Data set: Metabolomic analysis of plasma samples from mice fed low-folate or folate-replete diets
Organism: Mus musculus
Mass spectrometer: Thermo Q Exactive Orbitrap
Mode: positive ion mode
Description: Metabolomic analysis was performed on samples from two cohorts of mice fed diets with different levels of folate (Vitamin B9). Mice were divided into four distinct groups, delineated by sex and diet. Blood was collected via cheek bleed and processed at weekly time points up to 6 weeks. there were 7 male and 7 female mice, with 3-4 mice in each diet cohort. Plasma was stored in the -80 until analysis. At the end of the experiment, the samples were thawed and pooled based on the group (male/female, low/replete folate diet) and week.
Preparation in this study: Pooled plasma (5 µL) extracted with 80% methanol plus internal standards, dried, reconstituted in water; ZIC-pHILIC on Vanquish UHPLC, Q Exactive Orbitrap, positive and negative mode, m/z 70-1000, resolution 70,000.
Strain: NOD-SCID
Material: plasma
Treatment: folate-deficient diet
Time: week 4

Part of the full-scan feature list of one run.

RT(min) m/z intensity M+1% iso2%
5.43 421.322 5.3e4 - -
5.43 331.201 5.2e4 - -
5.43 87.175 5.0e4 - -
5.43 127.075 4.8e4 - -
5.43 794.604 4.3e4 - -
5.45 137.071 5.5e4 - -
5.45 235.169 5.2e4 - -
5.45 200.128 4.9e4 - -
5.47 148.097 1.8e5 - -
5.47 203.184 5.4e4 - -
5.47 261.160 5.1e4 - -
5.47 120.056 5.0e4 - -
5.49 126.066 2.1e5 - -
5.49 150.121 4.6e4 - -
5.49 211.144 4.3e4 - -
5.51 182.027 5.5e4 - -
5.51 135.097 4.3e4 - -
5.53 254.140 5.0e4 - -
5.53 168.066 4.9e4 - -
5.55 116.016 6.3e4 - -
5.55 536.166 5.1e4 - -
5.55 157.170 4.7e4 - -
5.55 304.248 4.5e4 - -
5.57 132.096 6.9e4 - -
5.57 522.379 5.4e4 - -
5.59 262.165 3.5e5 - -
5.59 291.272 4.6e4 - -
5.61 102.066 3.6e5 - -
5.61 324.845 2.3e5 - -
5.61 322.847 1.9e5 - -
5.61 121.072 1.8e5 - -
5.61 215.035 1.1e5 - -
5.61 326.844 1.0e5 - -
5.61 217.034 5.9e4 - -
5.61 186.185 4.6e4 - -
5.63 136.076 1.5e5 - -
5.63 221.035 8.5e4 - -
5.63 303.228 6.4e4 - -
5.65 371.217 7.6e4 - -
5.65 229.118 7.1e4 - -
5.65 135.107 6.1e4 - -
5.65 223.033 4.5e4 - -
5.65 125.036 4.2e4 - -
5.69 146.060 1.0e5 - -
5.69 231.074 8.6e4 - -
5.69 747.271 8.1e4 - -
5.69 123.081 7.3e4 - -
5.69 235.050 5.4e4 - -
5.69 84.056 5.4e4 - -
5.69 254.175 4.9e4 - -
5.71 514.312 3.9e5 26 -
5.71 192.066 3.5e5 - -
5.71 521.329 1.2e5 - -
5.71 676.207 8.9e4 - -
5.71 146.118 6.7e4 - -
5.71 94.065 5.4e4 - -
5.71 258.108 5.3e4 - -
5.71 124.076 5.1e4 - -
5.73 85.076 2.6e5 - -
5.73 176.066 2.4e5 - -
5.73 74.096 1.6e5 - -
5.73 86.117 6.3e4 - -
5.73 84.508 6.0e4 - -
5.75 138.116 2.8e5 - -
5.75 85.028 1.6e5 - -
5.75 173.129 1.1e5 - -
5.75 133.099 1.0e5 - -
5.75 86.099 8.4e4 - -
5.75 152.082 8.1e4 - -
5.75 757.555 6.8e4 - -
5.75 171.110 5.2e4 - -
5.75 216.058 4.4e4 - -
5.77 394.189 1.1e5 - -
5.77 86.093 7.7e4 - -
5.77 141.091 5.3e4 - -
5.77 690.616 5.1e4 - -
5.77 155.082 4.3e4 - -
5.79 370.233 2.1e5 22 -
5.79 192.888 8.7e4 - -
5.79 210.079 8.3e4 - -
5.79 116.107 8.3e4 - -
5.79 164.071 7.7e4 - -
5.79 132.061 7.1e4 - -
5.79 275.164 6.5e4 - -
5.79 151.075 6.3e4 - -
5.79 387.153 6.1e4 - -
5.79 134.071 5.8e4 - -
5.79 188.130 5.3e4 - -
5.79 89.618 5.3e4 - -
5.79 773.587 5.1e4 - -
5.79 86.075 5.1e4 - -
5.79 196.170 4.6e4 - -
5.79 800.614 4.4e4 - -
5.79 113.132 4.3e4 - -
5.81 212.113 1.0e5 - -
5.81 147.080 6.4e4 - -
5.81 280.121 6.2e4 - -
5.81 181.097 5.8e4 - -
5.81 123.117 5.7e4 - -
5.81 244.191 5.4e4 - -
5.81 209.154 4.8e4 - -
5.83 212.175 2.1e5 - -
5.83 420.332 1.2e5 - -
5.83 169.134 8.8e4 - -
5.83 164.092 7.6e4 - -
5.83 212.075 6.7e4 - -
5.83 179.064 6.5e4 - -
5.83 120.066 6.1e4 - -
5.83 142.123 5.6e4 - -
5.83 288.144 5.3e4 - -
5.83 838.626 4.9e4 - -
5.83 124.112 4.7e4 - -
5.85 221.092 8.1e4 - -
5.85 252.997 7.0e4 - -
5.85 136.087 6.6e4 - -
5.85 166.117 5.5e4 - -
5.85 262.144 4.8e4 - -
5.87 87.511 8.4e4 - -
5.87 84.508 7.8e4 - -
5.87 322.910 7.1e4 - -
5.87 452.322 6.9e4 - -
5.87 187.058 6.8e4 - -
5.87 905.593 6.5e4 - -
5.87 182.118 6.2e4 - -
5.89 145.061 9.0e4 - -
5.89 828.550 7.9e4 - -
5.89 149.071 6.4e4 - -
5.89 149.020 5.1e4 - -
5.91 105.954 2.2e5 - -
5.91 102.091 1.6e5 - -
5.91 204.142 8.9e4 - -
5.91 318.170 7.9e4 - -
5.91 515.988 7.6e4 - -
5.91 244.118 7.5e4 - -
5.91 152.071 6.7e4 - -
5.91 203.122 5.7e4 - -
5.91 157.084 5.6e4 - -
5.91 151.144 4.6e4 - -
5.93 85.028 4.7e5 - -
5.93 204.046 2.2e5 - -
5.93 204.136 1.8e5 - -
5.93 186.113 1.6e5 - -
5.93 205.119 1.4e5 - -
5.93 250.988 8.9e4 - -
5.93 229.199 8.7e4 - -
5.93 240.123 5.4e4 - -
5.93 138.091 4.9e4 - -
5.95 144.102 3.3e5 - -
5.95 212.033 1.2e5 - -
5.95 160.133 1.2e5 - -
5.95 173.081 9.0e4 - -
5.95 98.984 8.2e4 - -
5.95 155.082 7.0e4 - -
5.95 251.185 5.3e4 - -
5.97 100.112 1.5e5 - -
5.97 167.082 1.5e5 - -
5.97 220.182 7.8e4 - -
5.97 331.223 6.8e4 - -
5.97 266.139 5.0e4 - -
5.97 124.112 5.0e4 - -
5.97 353.936 5.0e4 - -
5.97 87.175 4.6e4 - -
5.97 89.618 4.5e4 - -
5.97 232.118 4.3e4 - -
5.99 172.170 3.6e5 18 -
5.99 116.071 3.2e5 - -
5.99 212.081 2.4e5 - -
5.99 396.916 1.5e5 - -
5.99 212.077 1.3e5 - -
5.99 251.054 1.1e5 - -
5.99 121.028 1.0e5 - -
5.99 136.064 9.2e4 - -
5.99 185.092 6.9e4 - -
5.99 163.098 5.7e4 - -
5.99 117.066 5.7e4 - -
5.99 406.222 5.2e4 - -
5.99 248.164 5.1e4 - -
6.01 212.178 2.6e5 - -
6.01 205.121 2.0e5 - -
6.01 90.066 9.5e4 - -
6.01 144.927 8.3e4 - -
6.01 126.055 6.0e4 - -
6.01 90.177 5.3e4 - -
6.03 168.090 4.3e5 - -
6.03 204.199 2.2e5 - -
6.03 84.044 1.7e5 - -
6.03 206.140 1.1e5 - -
6.03 167.034 9.5e4 - -
6.03 202.108 4.6e4 - -
6.05 215.103 1.2e5 - -
6.05 168.077 1.1e5 - -
6.05 71.085 5.0e4 - -
6.07 304.899 1.0e5 - -
6.07 331.002 1.0e5 - -
6.07 787.661 5.7e4 - -
6.07 805.554 5.3e4 - -
6.07 257.165 5.1e4 - -
6.07 258.153 4.7e4 - -
6.09 184.064 1.8e5 - -
6.09 226.107 1.1e5 - -
6.09 401.247 9.4e4 - -
6.09 794.603 8.2e4 - -
6.09 187.108 7.3e4 - -
6.09 125.082 7.2e4 - -
6.09 184.108 7.1e4 - -
6.09 336.147 6.6e4 - -
6.09 796.583 6.3e4 - -
6.09 315.253 6.0e4 - -
6.09 448.350 4.5e4 - -
6.11 176.066 2.2e5 - -
6.11 747.270 1.5e5 - -
6.11 127.073 9.9e4 - -
6.11 106.086 7.8e4 - -
6.11 132.142 7.4e4 - -
6.11 133.108 6.6e4 - -
6.11 168.066 6.2e4 - -
6.13 132.097 1.2e5 - -
6.13 137.040 1.1e5 - -
6.13 382.876 1.0e5 - -
6.13 134.106 9.7e4 - -
6.13 87.510 9.1e4 - -
6.13 91.107 8.8e4 - -
6.13 424.186 8.1e4 - -
6.13 89.618 6.7e4 - -
6.13 220.182 6.3e4 - -
6.13 288.144 4.8e4 - -
6.15 118.052 3.0e5 - -
6.15 248.170 2.8e5 - -
6.15 332.096 1.8e5 - -
6.15 384.221 1.8e5 - -
6.15 143.082 1.3e5 - -
6.15 132.106 1.3e5 - -
6.15 735.572 1.1e5 - -
6.15 165.102 8.4e4 - -
6.15 262.144 8.1e4 - -
6.15 167.107 8.0e4 - -
6.15 132.062 7.8e4 - -
6.15 84.508 7.6e4 - -
6.15 137.004 6.2e4 - -
6.15 192.138 5.9e4 - -
6.17 235.165 1.2e5 - -
6.17 140.082 1.2e5 - -
6.17 157.097 9.6e4 - -
6.17 387.153 7.3e4 - -
6.19 118.080 2.2e5 - -
6.19 118.093 1.6e5 - -
6.19 559.150 1.2e5 - -
6.19 309.042 1.2e5 - -
6.19 84.396 1.1e5 - -
6.19 234.918 1.0e5 - -
6.19 515.987 9.4e4 - -
6.19 732.553 8.5e4 - -
6.19 152.082 7.6e4 - -
6.19 179.064 6.8e4 - -
6.19 132.143 6.2e4 - -
6.19 754.286 6.1e4 - -
6.19 180.077 5.0e4 - -
6.21 119.083 2.8e5 - -
6.21 138.043 2.3e5 - -
6.21 138.116 2.3e5 - -
6.21 502.158 1.6e5 - -
6.21 147.984 1.3e5 - -
6.21 434.038 9.5e4 - -
6.21 400.887 8.6e4 - -
6.21 221.034 8.2e4 - -
6.21 313.052 7.4e4 - -
6.21 248.164 6.6e4 - -
6.21 123.117 6.3e4 - -
6.23 119.093 1.3e5 - -
6.23 159.028 1.2e5 - -
6.23 156.077 9.8e4 - -
6.23 98.060 9.3e4 - -
6.23 141.091 6.7e4 - -
6.25 212.175 3.0e5 - -
6.25 270.091 2.6e5 - -
6.25 185.165 1.7e5 - -
6.25 210.113 1.0e5 - -
6.25 84.081 7.8e4 - -
6.25 153.091 7.1e4 - -
6.25 169.086 6.6e4 - -
6.27 118.051 1.9e5 - -
6.27 134.081 1.7e5 - -
6.27 228.123 8.9e4 - -
6.27 245.150 8.4e4 - -
6.27 120.066 5.1e4 - -
6.29 772.583 1.6e5 - -
6.29 308.047 1.5e5 - -
6.29 118.095 1.2e5 - -
6.29 194.886 1.1e5 - -
6.29 90.065 1.1e5 - -
6.29 212.164 9.5e4 - -
6.31 111.044 1.3e5 - -
6.31 212.115 1.2e5 - -
6.31 218.139 1.0e5 - -
6.31 151.112 9.7e4 - -
6.33 128.071 4.2e5 - -
6.33 207.103 1.1e5 - -
6.33 84.508 9.7e4 - -
6.33 200.165 9.1e4 - -
6.33 151.057 8.8e4 - -
6.33 283.165 8.6e4 - -
6.33 732.553 8.6e4 - -
6.33 229.155 7.8e4 - -
6.33 131.090 7.1e4 - -
6.33 689.557 6.8e4 - -
6.33 275.164 6.8e4 - -
6.33 100.039 6.4e4 - -
6.35 121.966 3.6e5 - -
6.35 123.964 2.5e5 - -
6.35 87.026 1.3e5 - -
6.35 84.395 1.3e5 - -
6.35 188.056 1.1e5 - -
6.35 123.092 1.0e5 - -
6.35 213.160 9.8e4 - -
6.35 87.511 9.7e4 - -
6.35 133.101 8.5e4 - -
6.35 87.175 7.1e4 - -
6.35 231.134 6.9e4 - -
6.37 212.016 2.9e5 - -
6.37 206.095 2.4e5 - -
6.37 199.181 2.1e5 - -
6.37 188.141 2.1e5 - -
6.37 188.004 2.0e5 - -
6.37 119.068 1.9e5 - -
6.37 142.069 1.6e5 - -
6.37 190.108 1.6e5 - -
6.37 154.044 1.4e5 - -
6.37 277.199 1.3e5 - -
6.37 194.022 1.2e5 - -
6.37 396.168 1.2e5 - -
6.37 166.053 1.0e5 - -
6.37 86.951 1.0e5 - -
6.37 255.005 9.9e4 - -
6.37 188.092 9.0e4 - -
6.37 134.031 8.6e4 - -
6.37 124.059 7.5e4 - -
6.37 137.106 7.3e4 - -
6.37 532.269 6.3e4 - -
6.37 90.177 6.0e4 - -
6.37 196.080 5.9e4 - -
6.39 160.095 2.8e5 - -
6.39 205.107 2.6e5 - -
6.39 115.054 2.5e5 - -
6.39 146.081 1.9e5 - -
6.39 253.007 1.8e5 - -
6.39 211.980 1.3e5 - -
6.39 205.174 1.2e5 - -
6.39 443.229 1.0e5 - -
6.39 452.322 8.3e4 - -
6.40 400.244 3.4e5 - -
6.40 189.068 3.3e5 - -
6.40 140.044 2.2e5 - -
6.40 155.045 1.7e5 - -
6.40 150.052 1.3e5 - -
6.40 828.550 1.2e5 - -
6.40 336.147 8.8e4 - -
6.40 115.123 8.5e4 - -
6.40 157.072 8.3e4 - -
6.40 340.175 7.9e4 - -
6.40 280.121 7.9e4 - -
6.40 124.039 6.5e4 - -
6.42 130.065 4.7e5 - -
6.42 117.057 3.4e5 - -
6.42 160.076 2.6e5 - -
6.42 107.065 2.3e5 - -
6.42 431.169 1.1e5 - -
6.42 251.000 1.0e5 - -
6.42 259.020 1.0e5 - -
6.42 155.075 1.0e5 - -
6.42 520.340 9.1e4 - -
6.42 438.179 8.0e4 - -
6.42 527.000 7.8e4 - -
6.42 89.618 6.4e4 - -
6.44 215.094 4.6e5 - -
6.44 416.184 4.3e5 32 -
6.44 212.081 3.6e5 - -
6.44 460.149 2.0e5 - -
6.44 587.307 1.6e5 - -
6.44 210.899 1.5e5 - -
6.44 144.044 1.3e5 - -
6.44 416.028 1.2e5 - -
6.44 84.396 1.2e5 - -
6.44 380.173 1.0e5 - -
6.44 74.023 8.9e4 - -
6.44 212.118 8.7e4 - -
6.44 366.210 8.5e4 - -
6.44 787.662 7.7e4 - -
6.46 142.065 3.2e5 - -
6.46 145.084 3.0e5 - -
6.46 205.107 3.0e5 - -
6.46 265.035 1.8e5 - -
6.46 205.020 1.5e5 - -
6.46 144.077 1.3e5 - -
6.46 422.184 1.2e5 - -
6.46 283.074 1.2e5 - -
6.46 615.260 9.1e4 - -
6.46 244.118 8.6e4 - -
6.46 145.061 8.1e4 - -
6.46 153.091 7.1e4 - -
6.46 156.077 6.8e4 - -
